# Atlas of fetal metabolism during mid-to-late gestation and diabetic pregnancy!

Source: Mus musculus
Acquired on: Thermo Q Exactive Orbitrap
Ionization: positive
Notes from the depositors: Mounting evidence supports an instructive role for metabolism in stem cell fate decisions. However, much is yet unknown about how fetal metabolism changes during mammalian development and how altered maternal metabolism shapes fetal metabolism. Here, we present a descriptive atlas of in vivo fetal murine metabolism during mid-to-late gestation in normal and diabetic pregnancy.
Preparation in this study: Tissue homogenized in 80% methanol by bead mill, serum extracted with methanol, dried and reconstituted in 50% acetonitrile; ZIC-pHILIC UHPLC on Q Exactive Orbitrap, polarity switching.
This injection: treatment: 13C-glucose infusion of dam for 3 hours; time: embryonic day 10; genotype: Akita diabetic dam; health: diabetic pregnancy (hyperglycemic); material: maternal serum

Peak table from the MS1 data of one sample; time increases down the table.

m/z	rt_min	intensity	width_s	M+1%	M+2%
252.143	6.76	2.2e4	26	-	-
189.106	6.81	2.1e5	19	-	-
212.011	6.81	2.1e5	27	-	-
212.086	6.81	1.8e5	31	-	-
176.077	6.81	1.7e5	19	-	-
301.073	6.81	1.7e5	19	-	-
208.088	6.81	1.2e5	25	-	-
264.107	6.81	9.3e4	19	-	-
116.045	6.81	8.9e4	12	-	-
305.080	6.81	8.4e4	18	-	-
165.075	6.81	7.6e4	12	-	-
284.938	6.81	6.9e4	18	-	-
228.107	6.81	5.5e4	19	-	-
186.096	6.81	4.3e4	12	-	-
287.134	6.86	3.6e5	18	-	-
261.137	6.86	3.6e5	18	-	-
308.090	6.86	3.0e5	36	-	-
256.120	6.86	2.9e5	18	-	-
257.123	6.86	2.9e5	18	-	-
274.089	6.86	2.7e5	15	-	-
212.111	6.86	2.4e5	22	-	-
198.024	6.86	2.2e5	15	20	-
212.125	6.86	2.2e5	19	-	-
198.066	6.86	2.2e5	18	24	-
198.125	6.86	2.1e5	9	-	-
120.079	6.86	2.1e5	27	-	-
202.068	6.86	2.1e5	28	25	-
166.070	6.86	1.9e5	22	-	-
280.109	6.86	1.8e5	18	-	-
198.106	6.86	1.6e5	15	-	-
192.065	6.86	1.5e5	19	-	-
120.060	6.86	1.4e5	21	-	-
307.109	6.86	1.2e5	15	-	-
275.092	6.86	1.0e5	15	-	-
240.117	6.86	9.4e4	18	-	-
181.070	6.86	7.5e4	18	-	-
263.068	6.86	6.9e4	15	-	-
212.073	6.86	6.7e4	28	-	-
237.106	6.86	6.5e4	12	-	-
320.073	6.86	6.5e4	12	-	-
276.095	6.86	6.5e4	15	-	-
282.940	6.86	6.4e4	18	-	-
309.116	6.86	6.1e4	12	-	-
198.078	6.86	5.7e4	12	-	-
270.126	6.86	5.7e4	19	-	-
313.174	6.86	5.4e4	35	-	-
235.100	6.86	5.2e4	15	-	-
167.073	6.86	4.9e4	15	-	-
197.007	6.86	4.7e4	18	-	-
212.108	6.86	4.0e4	51	-	-
162.076	6.91	3.3e5	42	-	-
719.055	6.91	3.2e5	18	-	-
120.051	6.91	3.1e5	12	-	-
223.092	6.91	3.1e5	15	-	-
307.025	6.91	2.4e5	24	23	-
169.080	6.91	2.1e5	22	-	-
229.112	6.91	2.0e5	19	-	-
707.073	6.91	1.8e5	15	-	-
338.049	6.91	1.6e5	18	-	-
213.094	6.91	1.6e5	31	-	-
234.096	6.91	1.6e5	22	-	-
256.164	6.91	1.4e5	41	-	-
146.052	6.91	1.4e5	21	-	-
224.093	6.91	1.4e5	15	-	-
127.039	6.91	1.4e5	22	-	-
340.046	6.91	1.3e5	18	-	-
85.029	6.91	1.2e5	24	-	-
404.100	6.91	1.2e5	18	-	-
277.099	6.91	1.1e5	12	-	-
310.112	6.91	1.0e5	19	-	-
721.052	6.91	9.6e4	18	-	-
230.113	6.91	9.4e4	12	-	-
163.079	6.91	9.2e4	48	-	-
204.107	6.91	8.3e4	16	-	-
199.095	6.91	8.0e4	24	-	-
444.054	6.91	7.2e4	18	-	-
308.113	6.91	7.0e4	19	-	-
164.082	6.91	6.9e4	36	-	-
79.229	6.91	6.8e4	18	-	-
306.029	6.91	6.8e4	24	-	-
177.043	6.91	6.4e4	18	-	-
342.043	6.91	6.3e4	15	-	-
225.098	6.91	6.0e4	15	-	-
499.053	6.91	5.4e4	15	-	-
79.451	6.91	5.3e4	12	-	-
79.007	6.91	5.1e4	15	-	-
497.056	6.91	4.9e4	12	-	-
226.128	6.91	4.8e4	15	-	-
89.042	6.91	4.7e4	42	-	-
326.093	6.91	4.6e4	15	-	-
448.048	6.91	4.3e4	12	-	-
278.018	6.91	3.7e4	12	-	-
350.100	6.91	3.1e4	18	-	-
151.069	6.96	3.3e5	18	-	-
120.070	6.96	2.7e5	21	-	-
212.129	6.96	2.5e5	15	-	-
185.103	6.96	2.3e5	33	-	-
212.175	6.96	2.3e5	13	-	-
198.170	6.96	2.2e5	16	23	-
120.069	6.96	2.1e5	18	-	-
303.138	6.96	2.1e5	18	25	26
178.070	6.96	1.8e5	24	-	-
179.054	6.96	1.8e5	13	-	-
198.128	6.96	1.8e5	18	-	-
178.058	6.96	1.4e5	18	-	-
184.099	6.96	1.4e5	39	-	-
313.045	6.96	1.3e5	21	-	-
198.020	6.96	1.3e5	22	-	-
293.097	6.96	1.2e5	30	-	-
194.117	6.96	1.1e5	317	-	-
212.103	6.96	1.1e5	37	-	-
161.091	6.96	1.0e5	18	-	-
669.177	6.96	9.4e4	28	48	-
176.091	6.96	9.2e4	34	-	-
336.052	6.96	8.5e4	18	-	-
120.074	6.96	8.2e4	13	-	-
120.056	6.96	7.7e4	12	-	-
410.121	6.96	7.6e4	13	-	-
290.153	6.96	7.4e4	37	-	-
332.094	6.96	7.0e4	19	-	-
180.058	6.96	4.9e4	18	-	-
196.063	6.96	4.9e4	13	-	-
216.086	6.96	4.6e4	22	-	-
212.078	6.96	4.2e4	25	-	-
135.066	6.96	4.0e4	22	-	-
159.076	6.96	3.9e4	21	-	-
290.133	7.01	3.0e5	18	23	-
331.152	7.01	2.9e5	15	-	-
294.117	7.01	2.7e5	21	-	-
188.102	7.01	2.7e5	21	-	-
391.099	7.01	2.4e5	21	-	-
156.051	7.01	2.1e5	15	-	-
229.117	7.01	1.8e5	65	-	-
488.176	7.01	1.8e5	15	-	-
121.062	7.01	1.6e5	18	-	-
304.149	7.01	1.3e5	24	-	-
156.066	7.01	1.2e5	18	-	-
295.120	7.01	1.0e5	15	-	-
367.133	7.01	8.9e4	15	-	-
208.063	7.01	8.7e4	24	-	-
296.123	7.01	7.1e4	12	-	-
222.036	7.01	6.8e4	27	-	-
392.119	7.01	5.3e4	22	-	-
257.148	7.01	4.1e4	57	-	-
156.103	7.07	3.1e5	12	-	-
120.030	7.07	3.0e5	24	-	-
321.138	7.07	2.7e5	18	25	-
174.087	7.07	2.6e5	21	-	-
156.068	7.07	2.4e5	30	-	-
494.196	7.07	2.2e5	15	43	-
300.137	7.07	2.0e5	18	-	-
233.112	7.07	1.7e5	18	-	-
220.050	7.07	1.5e5	15	-	-
392.103	7.07	1.4e5	18	-	-
156.089	7.07	1.3e5	18	-	-
403.140	7.07	1.3e5	15	-	-
306.060	7.07	1.2e5	12	-	-
221.053	7.07	1.1e5	15	-	-
394.109	7.07	1.0e5	15	-	-
120.083	7.07	1.0e5	15	-	-
323.145	7.07	9.5e4	15	-	-
222.057	7.07	9.5e4	24	-	-
225.067	7.07	9.2e4	15	-	-
367.163	7.07	8.6e4	12	-	-
112.087	7.07	6.6e4	27	-	-
390.103	7.07	5.9e4	18	-	-
247.088	7.07	5.3e4	15	-	-
593.119	7.07	5.0e4	27	-	-
111.055	7.07	4.5e4	18	-	-
203.102	7.07	4.1e4	15	-	-
397.120	7.11	3.3e5	21	31	22
244.078	7.11	2.7e5	27	-	-
92.061	7.11	2.6e5	9	-	-
250.098	7.11	2.4e5	24	-	-
82.052	7.11	1.6e5	18	-	-
261.119	7.11	1.4e5	21	-	-
393.106	7.11	1.3e5	15	-	-
86.060	7.11	1.1e5	36	-	-
257.998	7.11	1.0e5	15	-	-
120.102	7.11	1.0e5	21	-	-
221.032	7.11	8.2e4	27	-	-
336.086	7.11	8.2e4	15	-	-
446.157	7.11	5.2e4	12	-	-
219.174	7.11	5.0e4	276	-	-
208.069	7.16	2.9e5	27	-	-
383.114	7.16	2.8e5	30	-	-
225.046	7.16	2.4e5	27	-	-
156.104	7.16	1.5e5	12	-	-
245.080	7.16	1.4e5	18	-	-
384.117	7.16	1.4e5	27	-	-
395.154	7.16	1.4e5	18	-	-
156.087	7.16	1.4e5	15	-	-
386.124	7.16	1.2e5	27	-	-
385.121	7.16	1.1e5	24	-	-
472.132	7.16	1.1e5	12	-	-
220.029	7.16	1.0e5	30	-	-
246.085	7.16	7.1e4	21	-	-
262.122	7.16	6.8e4	27	-	-
114.055	7.16	6.2e4	12	-	-
259.106	7.16	6.1e4	18	-	-
